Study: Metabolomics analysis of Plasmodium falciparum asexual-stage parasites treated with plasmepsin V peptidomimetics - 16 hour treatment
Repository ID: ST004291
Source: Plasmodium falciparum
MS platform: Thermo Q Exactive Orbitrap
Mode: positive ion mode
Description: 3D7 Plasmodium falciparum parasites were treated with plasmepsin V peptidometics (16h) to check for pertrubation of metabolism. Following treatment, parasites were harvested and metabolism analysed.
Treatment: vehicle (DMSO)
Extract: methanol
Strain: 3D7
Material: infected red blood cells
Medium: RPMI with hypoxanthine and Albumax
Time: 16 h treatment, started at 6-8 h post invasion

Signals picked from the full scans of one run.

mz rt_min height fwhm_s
1158.721 31.40 4.1e4 9
696.817 31.43 4.9e4 17
340.314 31.45 3.6e4 12
183.065 31.45 3.4e4 16
517.865 31.47 6.6e4 10
916.293 31.47 5.3e4 4
362.742 31.47 3.9e4 7
707.809 31.47 3.9e4 12
780.800 31.50 4.2e4 9
1011.767 31.51 4.3e4 25
759.820 31.51 3.8e4 8
1053.258 31.51 3.6e4 13
591.358 31.51 3.4e4 5
340.179 31.53 8.9e4 7
227.131 31.53 6.7e4 8
227.213 31.53 6.4e4 12
342.265 31.59 3.9e4 12
227.138 31.61 4.4e4 9
340.190 31.64 5.4e4 9
1022.255 31.66 3.4e4 13
832.311 31.71 5.5e4 7
422.891 31.76 3.7e4 17
217.180 31.77 3.9e4 9
748.328 31.79 4.3e4 17
128.971 31.84 4.0e4 6
717.330 31.85 3.9e4 17
317.172 31.87 4.3e4 19
1231.707 31.90 3.4e4 5
1137.739 31.92 3.4e4 10
748.328 31.95 4.3e4 4
128.936 31.95 3.4e4 16
